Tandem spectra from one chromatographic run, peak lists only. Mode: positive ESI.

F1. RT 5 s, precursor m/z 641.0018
LARGE (above 25% of base peak): [602.0181	603.0280]
MEDIUM (5-25%): [230.0575	287.9605	311.9486	386.3494	473.8055	508.8434	526.0693	539.9353	548.4318	548.8556	563.6680	573.7668]

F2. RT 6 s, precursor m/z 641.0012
LARGE (above 25% of base peak): [602.0188	603.0136]
MEDIUM (5-25%): [191.0222	270.9721	345.4118	401.0949	455.9898	518.0018	520.0099	561.9973	582.0146	623.0227	624.9918	633.4725]

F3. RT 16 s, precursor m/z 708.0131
LARGE (above 25% of base peak): [455.1110	540.0023	602.0214	622.0215	705.9796	708.0119]
MEDIUM (5-25%): [264.0663	321.0455	337.1007	582.0109	603.0242	681.6942	689.9984	692.0027]

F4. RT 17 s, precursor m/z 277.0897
LARGE (above 25% of base peak): [277.0888]
MEDIUM (5-25%): [84.0448	84.0805	87.0309	98.0600	128.0700	130.0851	135.0346	140.0794	143.0206	156.0998	157.0117	173.0658	176.0102]

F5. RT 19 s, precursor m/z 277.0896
LARGE (above 25% of base peak): [84.0810	130.0858	183.0478	277.0878]
MEDIUM (5-25%): [76.9296	123.0069	130.0372	130.0531	164.1050	168.1011	169.0613	177.0033	216.0852	237.0607]

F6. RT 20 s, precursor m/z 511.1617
LARGE (above 25% of base peak): [511.1604]
MEDIUM (5-25%): [277.0903]
SMALL (below 5%): [96.9214	132.0217	169.0458	210.0462	219.0500	235.0875	248.0116	254.0056	278.0987	311.0519	378.0241	509.1387]

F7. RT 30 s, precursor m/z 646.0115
LARGE (above 25% of base peak): [644.0089]
MEDIUM (5-25%): [138.0536	182.9939	223.0257	232.0671	263.0680	288.2000	298.9607	316.0987	318.9150	356.4317	428.4671	435.0850	477.0913]

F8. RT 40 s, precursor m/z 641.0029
LARGE (above 25% of base peak): [344.0978	353.9550	602.0194	619.9619]
MEDIUM (5-25%): [224.9715	301.9658	309.1806	411.0544	457.9882	507.9557	525.5266	582.0158	603.0397	622.0232]

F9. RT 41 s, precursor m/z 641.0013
LARGE (above 25% of base peak): [191.0194	346.9764	423.4813	518.0049	602.0187	603.0284]
MEDIUM (5-25%): [338.0137	349.9864	360.3045	420.0230	506.0262	508.9060	543.8922	641.0101]

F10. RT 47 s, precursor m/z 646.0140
LARGE (above 25% of base peak): [644.0087]
MEDIUM (5-25%): [113.9858	117.0715	163.0605	319.9988	340.9846	370.9678	416.1124	430.3207	474.4633	487.3816	551.4387	602.0323	622.0443]

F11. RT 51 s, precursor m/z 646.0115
LARGE (above 25% of base peak): [644.0105]
MEDIUM (5-25%): [127.0416	145.0189	146.1680	228.0595	340.9370	350.0423	376.2711	397.0200	420.6794	477.0393	502.2721	606.3183	644.1151]

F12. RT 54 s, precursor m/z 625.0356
LARGE (above 25% of base peak): [622.0279	623.0311]
MEDIUM (5-25%): [477.9886	540.0050]
SMALL (below 5%): [289.9430	331.9545	351.9596	393.9690	413.9768	415.9720	455.9854	475.9908	541.0073	558.0147]

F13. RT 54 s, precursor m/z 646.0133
LARGE (above 25% of base peak): [644.0093]
MEDIUM (5-25%): [116.0070	159.0270	294.0311	457.5160	475.4127	483.8942	505.4897	507.8840	508.7895	529.8287	531.0742	602.0422	618.1981]

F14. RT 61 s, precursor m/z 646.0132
LARGE (above 25% of base peak): [644.0090]
MEDIUM (5-25%): [306.0041	341.2416	360.2065	369.9576	388.8739	412.0385	432.0051	453.4257	486.9385	496.3634	509.7810	511.9964	646.0186]

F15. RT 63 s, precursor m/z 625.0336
LARGE (above 25% of base peak): [622.0281	623.0307]
MEDIUM (5-25%): [477.9881	540.0047]
SMALL (below 5%): [289.9431	331.9531	351.9589	393.9692	413.9755	415.9711	455.9849	475.9922	541.0084	558.0151]

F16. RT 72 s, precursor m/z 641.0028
LARGE (above 25% of base peak): [455.9796	582.0187	602.0227]
MEDIUM (5-25%): [187.0013	269.9716	290.9743	416.4857	466.1766	505.9414	518.0016	521.9959	562.0020	603.0350	637.9578]

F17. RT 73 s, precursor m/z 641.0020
LARGE (above 25% of base peak): [532.7158	599.9503	602.0202	637.9774]
MEDIUM (5-25%): [254.9317	424.8941	432.9355	458.8865	494.3149	518.0170	603.0179	603.0526	622.0286	627.5169]

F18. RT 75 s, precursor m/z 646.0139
LARGE (above 25% of base peak): [644.0104]
MEDIUM (5-25%): [171.1071	360.8634	362.9285	391.1120	403.8990	415.0467	445.9803	450.4715	482.9502	490.5340	535.2242	538.1121	554.8665]

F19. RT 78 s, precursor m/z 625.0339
LARGE (above 25% of base peak): [622.0286	623.0308]
MEDIUM (5-25%): [393.9700	477.9883	540.0052	558.0165]
SMALL (below 5%): [289.9459	331.9525	413.9767	415.9723	455.9882	475.9927	541.0079	559.0170]

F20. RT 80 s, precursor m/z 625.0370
LARGE (above 25% of base peak): [622.0282	623.0308]
MEDIUM (5-25%): [477.9901	540.0057]
SMALL (below 5%): [331.9535	351.9581	393.9690	413.9764	415.9711	455.9867	475.9928	541.0062	558.0153	559.0136]

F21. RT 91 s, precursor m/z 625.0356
LARGE (above 25% of base peak): [622.0281	623.0307]
MEDIUM (5-25%): [477.9887	540.0044	558.0152]
SMALL (below 5%): [289.9430	331.9539	393.9698	413.9779	415.9702	455.9862	475.9933	541.0071	559.0159]

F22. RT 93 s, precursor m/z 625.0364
LARGE (above 25% of base peak): [622.0287	623.0306]
MEDIUM (5-25%): [477.9877	540.0046]
SMALL (below 5%): [289.9433	331.9549	351.9593	393.9693	413.9761	415.9722	455.9886	475.9919	541.0070	558.0148]

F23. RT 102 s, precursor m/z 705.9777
LARGE (above 25% of base peak): [517.9999	602.0242	644.0089	705.9806]
MEDIUM (5-25%): [88.9517	106.9633	535.9097	582.0184	641.9976	644.9997	646.0238	668.0024	685.9760	687.9968]

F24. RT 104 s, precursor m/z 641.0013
LARGE (above 25% of base peak): [123.9990	379.0414	445.0529	538.0105	562.0331	583.0455	602.0211	622.0363]
MEDIUM (5-25%): [475.5598	509.2471	519.9821	603.0212	604.0538	637.9672]

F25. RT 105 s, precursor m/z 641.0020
LARGE (above 25% of base peak): [540.0158	602.0220]
MEDIUM (5-25%): [172.1020	220.8782	323.0114	337.0934	356.1205	454.8241	455.9809	473.4811	579.6683	601.9401	622.0159	637.9724]

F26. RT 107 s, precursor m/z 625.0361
LARGE (above 25% of base peak): [622.0284	623.0303]
MEDIUM (5-25%): [477.9878	540.0054]
SMALL (below 5%): [329.9572	331.9524	393.9698	413.9743	415.9714	455.9857	475.9931	541.0070	558.0143	559.0195]

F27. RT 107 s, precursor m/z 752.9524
LARGE (above 25% of base peak): [129.0523	602.0186	705.9788	709.9347]
MEDIUM (5-25%): [302.8441	483.8201	519.9919	539.9999	622.0229	685.9744	706.9888	711.9357	729.9379	745.9344]

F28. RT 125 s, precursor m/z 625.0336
LARGE (above 25% of base peak): [622.0281	623.0312]
MEDIUM (5-25%): [477.9880	540.0045]
SMALL (below 5%): [331.9537	351.9571	393.9695	413.9740	415.9710	455.9872	475.9911	478.9874	541.0077	558.0136]

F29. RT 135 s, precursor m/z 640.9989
LARGE (above 25% of base peak): [345.9517	521.9734	562.0143	602.0201	637.9670]
MEDIUM (5-25%): [168.9735	186.9663	235.9786	254.9319	482.8368	548.5858	603.0408	636.3584	638.0296]

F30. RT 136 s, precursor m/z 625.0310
LARGE (above 25% of base peak): [622.0285	623.0312]
MEDIUM (5-25%): [477.9888	540.0052	558.0157]
SMALL (below 5%): [289.9431	331.9530	351.9601	393.9706	413.9768	415.9708	455.9857	475.9918	541.0076]

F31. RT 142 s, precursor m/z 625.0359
LARGE (above 25% of base peak): [622.0283	623.0305]
MEDIUM (5-25%): [475.9934	477.9882	540.0046]
SMALL (below 5%): [289.9435	331.9528	351.9599	393.9704	413.9769	415.9710	455.9861	541.0066	558.0172]

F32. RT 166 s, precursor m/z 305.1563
LARGE (above 25% of base peak): [305.1586]
MEDIUM (5-25%): [91.0546	95.0844	99.9909	113.0695	115.0539	132.0126	132.0834	141.1048	175.0040	222.0083	226.9051	243.1512	280.9225]

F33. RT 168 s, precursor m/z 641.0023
LARGE (above 25% of base peak): [602.0216]
MEDIUM (5-25%): [102.9287	173.0841	251.1461	287.9638	289.9443	361.0371	402.8607	540.0044	582.0146	601.9106	603.0156	617.9728	641.0107]

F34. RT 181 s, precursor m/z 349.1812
LARGE (above 25% of base peak): [349.1808]
MEDIUM (5-25%): [110.0719	131.0026	158.0998	165.1319	171.0473	174.9014	180.0075	193.9321	195.0717	196.0086	207.0087	208.9929	231.9158]

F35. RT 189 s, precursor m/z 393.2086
LARGE (above 25% of base peak): [216.0916	393.2085]
MEDIUM (5-25%): [100.9706	120.0811	136.0763	156.0526	208.9183	217.0872	229.1598	240.0851	247.9354	249.1598	300.1081	355.9532]

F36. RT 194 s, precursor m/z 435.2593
LARGE (above 25% of base peak): [87.0457	98.1229	114.0239	129.1013	136.0775	172.0960	203.0744	221.1146	237.0975	251.9407	265.9458	285.1738	313.1365	331.9217]

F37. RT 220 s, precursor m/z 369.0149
LARGE (above 25% of base peak): [110.0698	120.9770	134.1132	137.1302	148.0751	161.1318	166.0859	247.9319	270.0827	294.9442	307.0241	313.9508	332.9568	355.9591]

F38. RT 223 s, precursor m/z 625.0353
LARGE (above 25% of base peak): [622.0282	623.0309]
MEDIUM (5-25%): [477.9881	540.0061	558.0159]
SMALL (below 5%): [289.9423	331.9540	393.9703	413.9761	415.9728	455.9862	475.9926	478.9883	541.0079]

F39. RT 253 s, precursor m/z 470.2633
LARGE (above 25% of base peak): [345.1804	470.2630]
MEDIUM (5-25%): [109.0978	153.0592	157.1129	158.0582	164.0732	166.0855	172.0983	172.1254	301.1564	314.0873	344.1695	346.1812]

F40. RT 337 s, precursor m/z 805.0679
LARGE (above 25% of base peak): [357.2784	413.2652	414.2694	415.2798	449.2556]
MEDIUM (5-25%): [161.1316	355.2587	358.2808	359.2863	416.2836	431.2438	433.2824	450.2578	787.5168]

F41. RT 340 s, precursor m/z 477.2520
LARGE (above 25% of base peak): [413.2306	431.2439	449.2560	450.2603]
MEDIUM (5-25%): [93.0749	100.0783	133.1044	168.0752	296.8749	360.3912	377.1546	377.2086	395.2149	432.2487]

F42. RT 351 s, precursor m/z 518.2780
LARGE (above 25% of base peak): [413.2359	431.2474	449.2550	467.2664]
MEDIUM (5-25%): [395.2255	411.2195	414.2415	415.2935	431.4495	432.2460	433.2528	450.2597	468.2722	495.2633]

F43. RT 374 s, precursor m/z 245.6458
LARGE (above 25% of base peak): [116.9725	124.0872	178.0920]
MEDIUM (5-25%): [91.0623	93.0718	100.9973	105.0330	112.9903	115.9662	119.0481	128.0519	129.0731	148.0896	212.0997]

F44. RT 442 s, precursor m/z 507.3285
LARGE (above 25% of base peak): [507.3269]
MEDIUM (5-25%): [101.0754	172.0979	218.0948	225.9780	261.0823	265.1749	291.1950	295.0959	305.0730	313.2036	389.8039	418.6758	437.1488]

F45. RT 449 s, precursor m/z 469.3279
LARGE (above 25% of base peak): [469.3267]
MEDIUM (5-25%): [159.0372	164.9199	172.1073	177.0272	187.1179	189.0546	211.0040	269.0089	274.9335	329.0638	331.1083	357.2244	372.0986]

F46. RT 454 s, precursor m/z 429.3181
LARGE (above 25% of base peak): [429.3174]
MEDIUM (5-25%): [133.1022	161.0065	165.0896	178.0657	181.1591	183.0103	183.0425	184.8924	257.9660	273.1136	279.0896	311.2982	315.1969]

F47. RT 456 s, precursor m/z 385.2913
LARGE (above 25% of base peak): [385.2927]
MEDIUM (5-25%): [142.9340	154.9221	159.1174	177.0113	229.0816	244.1661	245.9464	246.0368	284.9087	285.2612	299.0022	324.3298	356.1580]

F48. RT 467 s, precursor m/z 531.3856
LARGE (above 25% of base peak): [531.3839]
MEDIUM (5-25%): [105.0718	124.9929	179.1817	194.9414	207.0117	227.0400	275.0622	308.1017	357.1546]
SMALL (below 5%): [254.1094	303.0242	386.0019	417.0300]

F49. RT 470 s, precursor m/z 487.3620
LARGE (above 25% of base peak): [487.3608]
MEDIUM (5-25%): [89.0625	163.1452	165.9224	184.9844	226.0137	241.0417	252.1145	254.0977	298.9748	327.6877	394.9315	427.0980	428.1258]

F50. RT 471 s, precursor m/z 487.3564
LARGE (above 25% of base peak): [487.3587]
MEDIUM (5-25%): [127.0618	128.9529	133.0655	153.0225	172.0968	227.0249	240.1195	272.0270	279.0098	291.0626	343.2203	477.1089	485.3519]

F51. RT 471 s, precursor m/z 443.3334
LARGE (above 25% of base peak): [443.3320]
MEDIUM (5-25%): [124.8639	135.1199	152.9930	169.0355	191.1844	215.1802	229.9068	232.8402	242.8631	342.2084	355.2393	357.8634	437.8348]

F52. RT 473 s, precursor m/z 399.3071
LARGE (above 25% of base peak): [115.9626	399.3069]
MEDIUM (5-25%): [97.9911	109.0335	117.9588	118.9658	131.9723	133.9723	182.9617	245.9401	270.9709	287.2004	296.9395	330.9835]

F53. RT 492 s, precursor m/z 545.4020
LARGE (above 25% of base peak): [545.3981]
MEDIUM (5-25%): [129.0733	172.1047	196.9702	215.9129	239.0118	259.0273	271.2079	294.1711	315.3006	330.9745	339.1810	494.0013	517.2557]

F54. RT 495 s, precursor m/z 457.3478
LARGE (above 25% of base peak): [457.3493]
MEDIUM (5-25%): [119.9589	133.9822	137.0045	151.0760	157.0477	174.1084	233.1620	249.9158	254.1420	303.1799	313.2000	400.2912	415.8613]

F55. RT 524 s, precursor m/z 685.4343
LARGE (above 25% of base peak): [685.4334]
SMALL (below 5%): [287.1008	306.8673	338.1600	353.2882	439.2086	496.2649	497.2663	553.3310	607.3812	608.3758	609.4016	643.9285	665.4507]

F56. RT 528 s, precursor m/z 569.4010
LARGE (above 25% of base peak): [569.3999]
MEDIUM (5-25%): [80.9497	115.0582	118.9744	128.9535	151.1517	181.1617	224.0213	272.9755	281.9799	289.8563	310.3144	340.0492	552.5392]

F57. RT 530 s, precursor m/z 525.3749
LARGE (above 25% of base peak): [525.3745]
MEDIUM (5-25%): [133.0816	142.0298	177.1148	184.8868	186.8956	188.1316	190.9151	217.0743	236.2383	239.0610	279.0763	333.0576	412.1478]

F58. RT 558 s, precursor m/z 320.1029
LARGE (above 25% of base peak): [176.1436	252.1140	254.1108]
MEDIUM (5-25%): [104.0087	108.0828	131.0686	132.9555	153.0767	159.1074	160.1130	177.1409	181.0735	194.0763	213.1198]

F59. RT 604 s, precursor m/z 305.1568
LARGE (above 25% of base peak): [303.1411	305.1583]
MEDIUM (5-25%): [120.0460	143.0933	149.1177	153.0865	160.0794	162.9167	204.1497	210.1241	213.8815	220.1196	225.1178	265.1458]

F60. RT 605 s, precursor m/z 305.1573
LARGE (above 25% of base peak): [305.1571]
MEDIUM (5-25%): [94.0693	120.0525	131.0845	137.0883	158.9570	162.0146	198.0991	225.0880	259.2160	276.1348	276.1612	288.0956	303.1434]

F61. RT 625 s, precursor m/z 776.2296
LARGE (above 25% of base peak): [223.0646	285.0116	299.0618	355.0695	356.0688	359.0273	371.1011	372.1003	429.0908]
MEDIUM (5-25%): [149.0439	225.0483	281.0508	341.0154	445.1211]

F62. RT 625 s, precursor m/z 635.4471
LARGE (above 25% of base peak): [635.4452]
MEDIUM (5-25%): [107.9691	179.0645	190.8958	191.0991	235.0326	273.2185	275.1312	281.0525	288.8856	301.1201	373.0770	491.1995	509.2920]

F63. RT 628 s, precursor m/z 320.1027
LARGE (above 25% of base peak): [176.1436	252.1162	254.1115]
MEDIUM (5-25%): [91.9677	139.9241	150.0659	164.0325	181.1079	190.1000	194.0696	253.1227	255.1190	280.1599	284.9388]

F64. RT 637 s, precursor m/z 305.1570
LARGE (above 25% of base peak): [305.1577]
MEDIUM (5-25%): [90.9164	101.0734	114.0644	121.0785	123.0555	129.0710	157.9933	183.0721	215.1656	249.0208	289.1886	303.1380	303.2699]

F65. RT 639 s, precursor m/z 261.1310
LARGE (above 25% of base peak): [261.1295]
MEDIUM (5-25%): [118.0676	120.0590	135.0914	138.0724	147.0732	150.1050	162.0727	176.1474	203.1198	218.1212	226.0853	256.9069	259.1072]

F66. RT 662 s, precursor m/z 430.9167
LARGE (above 25% of base peak): [90.9779	158.9657	226.9537]
MEDIUM (5-25%): [87.9782	159.9735	184.8876	268.0631	281.1380	291.0173	387.1734	391.1582	413.2008	428.3409	429.3304]

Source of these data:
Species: Rattus norvegicus
Mass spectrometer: maXis
Study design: Fecal metabolomics of male F344 rats fed a control diet or a prebiotic Test diet, sampled at postnatal days 70 and 91. Some rats were exposed to inescapable tail shock stress before the second sampling. The study asks whether diet and stress change the fecal metabolome.
Method: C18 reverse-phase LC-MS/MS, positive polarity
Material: feces
Project: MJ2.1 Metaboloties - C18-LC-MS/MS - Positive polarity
